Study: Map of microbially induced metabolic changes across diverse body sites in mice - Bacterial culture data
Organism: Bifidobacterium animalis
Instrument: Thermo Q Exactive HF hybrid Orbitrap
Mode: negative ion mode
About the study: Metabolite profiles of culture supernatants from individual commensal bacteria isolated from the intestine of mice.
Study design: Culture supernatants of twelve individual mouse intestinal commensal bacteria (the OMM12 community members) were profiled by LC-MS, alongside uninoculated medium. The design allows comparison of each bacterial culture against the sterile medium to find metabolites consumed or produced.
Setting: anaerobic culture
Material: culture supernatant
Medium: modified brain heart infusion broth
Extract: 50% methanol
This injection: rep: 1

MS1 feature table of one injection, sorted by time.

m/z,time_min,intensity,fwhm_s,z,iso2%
468.280,7.96,3.7e4,8,1,-
343.197,7.96,2.6e4,4,-,-
226.799,7.96,1.9e4,13,-,-
346.142,7.96,1.9e4,4,-,-
644.338,7.96,1.9e4,5,1,-
326.132,7.96,1.9e4,3,-,-
408.080,7.96,1.6e4,19,-,-
715.276,7.96,1.6e4,3,-,-
370.158,7.96,1.6e4,3,-,-
444.244,7.96,1.2e4,5,-,-
400.218,7.97,7.7e4,4,1,-
687.417,7.97,6.5e4,8,1,9
260.103,7.97,3.1e4,3,-,-
320.127,7.97,2.6e4,3,-,-
319.089,7.97,2.1e4,5,-,-
576.232,7.97,1.6e4,5,-,-
696.391,7.97,1.1e4,7,1,-
484.202,7.97,1.1e4,2,-,-
242.077,7.99,7.8e4,4,1,-
206.102,7.99,5.0e4,6,1,-
314.171,7.99,4.4e4,4,1,-
378.176,7.99,3.7e4,4,-,-
544.242,7.99,3.2e4,4,1,23
212.114,7.99,1.8e4,4,-,-
313.100,7.99,1.5e4,3,-,-
146.082,7.99,1.2e4,7,-,-
626.313,8.00,4.9e4,3,-,-
344.181,8.00,4.2e4,7,-,-
400.168,8.00,2.3e4,3,-,-
129.103,8.00,2.1e4,3,-,-
322.139,8.00,2.0e4,4,-,-
303.166,8.00,1.5e4,6,-,-
313.114,8.00,1.1e4,3,-,-
624.262,8.00,1.1e4,9,1,-
602.280,8.01,7.5e4,9,-,-
672.234,8.01,2.1e4,4,-,-
349.097,8.01,1.2e4,4,-,-
230.063,8.02,4.0e4,4,-,-
284.160,8.02,2.7e4,4,-,-
254.024,8.02,2.4e4,4,-,-
386.119,8.02,2.0e4,3,-,-
202.011,8.02,1.6e4,4,-,-
355.197,8.02,1.5e4,4,-,-
515.207,8.02,1.5e4,3,-,-
142.981,8.02,1.4e4,24,-,-
230.113,8.03,1.0e5,3,-,-
343.197,8.03,9.2e4,3,-,-
559.233,8.03,8.0e4,4,1,-
385.207,8.03,6.2e4,6,1,-
358.158,8.03,5.5e4,3,-,-
290.113,8.03,5.4e4,3,-,-
357.213,8.03,4.0e4,4,1,-
523.087,8.03,3.3e4,4,1,-
292.139,8.03,1.9e4,40,-,-
413.238,8.03,1.8e4,9,1,-
158.043,8.03,1.8e4,4,-,-
286.077,8.03,1.7e4,20,-,-
229.079,8.03,1.7e4,4,-,-
356.142,8.03,1.6e4,4,-,-
218.115,8.03,1.4e4,6,-,-
369.137,8.03,1.3e4,3,-,-
72.009,8.03,1.3e4,3,-,-
352.148,8.03,1.3e4,4,-,-
617.294,8.03,1.2e4,4,-,-
342.140,8.03,1.2e4,3,-,-
225.048,8.03,1.1e4,4,-,-
363.175,8.03,1.1e4,6,-,-
357.140,8.03,1.1e4,3,-,-
256.140,8.03,1.0e4,4,-,-
88.040,8.04,9.9e4,4,-,-
341.107,8.04,9.1e4,4,1,-
327.116,8.04,8.7e4,5,1,-
136.862,8.04,8.6e4,4,-,-
223.082,8.04,8.0e4,4,1,-
397.218,8.04,6.9e4,3,-,-
431.138,8.04,6.4e4,4,1,-
630.296,8.04,5.6e4,3,-,-
430.154,8.04,5.2e4,3,-,-
271.090,8.04,4.5e4,3,-,-
718.373,8.04,3.9e4,4,1,-
545.217,8.04,3.7e4,3,-,-
315.166,8.04,3.4e4,4,-,-
193.072,8.04,3.3e4,4,-,-
400.090,8.04,3.2e4,3,-,-
233.969,8.04,3.0e4,4,-,-
181.071,8.04,3.0e4,6,-,-
471.073,8.04,2.8e4,4,-,-
136.861,8.04,2.5e4,5,-,-
290.087,8.04,2.4e4,9,1,-
603.284,8.04,2.3e4,6,1,-
341.181,8.04,2.3e4,13,1,-
484.275,8.04,2.1e4,8,-,-
156.027,8.04,2.1e4,4,-,-
331.140,8.04,1.6e4,3,-,-
217.975,8.04,1.6e4,4,-,-
522.291,8.04,1.4e4,4,-,-
469.019,8.04,1.4e4,4,-,-
401.202,8.04,1.3e4,4,-,-
260.126,8.04,1.1e4,4,-,-
476.150,8.06,1.4e4,5,-,-
208.082,8.06,1.2e4,7,-,-
672.333,8.06,1.1e4,15,1,-
292.129,8.07,1.0e5,3,-,-
258.914,8.07,7.5e4,3,-,-
187.941,8.07,6.1e4,4,-,-
278.113,8.07,5.5e4,3,-,-
472.239,8.07,5.3e4,4,1,-
182.896,8.07,4.3e4,3,-,-
299.917,8.07,4.0e4,3,-,-
548.245,8.07,3.3e4,3,-,-
188.932,8.07,2.8e4,4,-,-
326.902,8.07,2.6e4,3,-,-
336.857,8.07,2.6e4,7,-,-
232.931,8.07,2.6e4,4,-,-
144.943,8.07,2.1e4,4,-,-
189.931,8.07,2.1e4,31,-,-
390.868,8.07,2.1e4,4,-,-
265.093,8.07,2.0e4,4,-,-
317.019,8.07,1.7e4,5,-,-
362.873,8.07,1.5e4,5,-,-
145.941,8.07,1.4e4,22,-,-
229.936,8.07,1.0e4,5,-,-
262.085,8.08,1.1e5,3,-,-
440.249,8.08,8.3e4,4,1,-
227.103,8.08,4.5e4,4,-,-
303.062,8.08,2.7e4,2,-,-
427.218,8.08,1.4e4,4,-,-
350.134,8.08,1.4e4,4,-,-
250.093,8.09,7.3e4,6,-,-
439.218,8.09,3.0e4,4,1,-
360.176,8.09,3.0e4,4,-,-
454.265,8.09,2.2e4,4,1,-
253.079,8.09,1.5e4,3,-,-
241.079,8.11,6.9e4,3,-,-
267.095,8.11,5.6e4,4,-,-
386.152,8.11,1.9e4,4,-,-
302.134,8.11,1.6e4,3,-,-
417.233,8.11,1.1e4,6,-,-
447.190,8.12,7.4e4,3,-,-
574.222,8.12,3.1e4,2,-,-
349.160,8.12,2.7e4,10,1,-
473.223,8.12,2.6e4,3,-,-
320.127,8.12,2.0e4,3,-,-
356.142,8.12,1.7e4,5,-,-
344.108,8.12,1.4e4,4,-,-
459.244,8.12,1.2e4,7,-,-
508.240,8.12,1.1e4,3,-,-
530.226,8.12,1.1e4,3,-,-
458.260,8.12,1.1e4,6,-,-
310.113,8.12,1.0e4,4,-,-
174.076,8.13,5.5e4,3,-,-
198.049,8.13,5.0e4,2,-,-
574.252,8.13,1.5e4,3,-,-
245.126,8.13,1.2e4,4,-,-
525.229,8.13,1.1e4,3,-,-
326.132,8.14,9.8e4,4,-,-
277.085,8.14,6.3e4,4,-,-
293.113,8.14,6.1e4,3,-,-
435.198,8.14,5.5e4,3,-,-
360.187,8.14,5.3e4,3,-,-
406.192,8.14,3.6e4,3,1,-
242.125,8.14,2.3e4,3,-,-
308.124,8.14,1.6e4,6,-,-
364.161,8.14,1.5e4,2,-,-
526.213,8.14,1.4e4,3,-,-
199.037,8.14,1.2e4,3,-,-
259.141,8.14,1.2e4,4,-,-
403.164,8.14,1.1e4,3,-,-
572.112,8.14,1.0e4,3,-,-
346.160,8.16,9.4e4,3,1,-
187.108,8.16,9.3e4,4,-,-
309.108,8.16,5.2e4,2,-,-
306.093,8.16,4.9e4,59,1,-
373.171,8.16,3.8e4,3,-,-
279.097,8.16,3.7e4,3,-,-
332.181,8.16,3.5e4,3,-,-
386.203,8.16,2.9e4,3,-,-
275.069,8.16,1.9e4,3,-,-
306.111,8.16,1.8e4,3,-,-
191.049,8.16,1.5e4,3,-,-
342.126,8.16,1.2e4,7,-,-
226.119,8.16,1.2e4,5,-,-
431.212,8.16,1.2e4,6,-,-
640.328,8.17,9.5e4,3,1,-
343.197,8.17,2.0e4,5,-,-
477.281,8.17,1.2e4,4,-,-
352.150,8.17,1.1e4,3,-,-
267.097,8.18,8.5e4,3,1,-
329.181,8.18,8.5e4,3,1,-
388.171,8.18,7.1e4,3,1,-
216.048,8.18,6.4e4,3,-,-
360.176,8.18,4.2e4,3,-,-
144.027,8.18,3.4e4,3,-,-
348.122,8.18,2.7e4,4,-,-
90.027,8.18,2.5e4,134,-,-
421.181,8.18,2.4e4,5,-,-
72.009,8.18,2.0e4,2,-,-
187.996,8.18,1.6e4,3,-,-
255.134,8.18,1.3e4,172,-,-
457.228,8.18,1.1e4,8,-,-
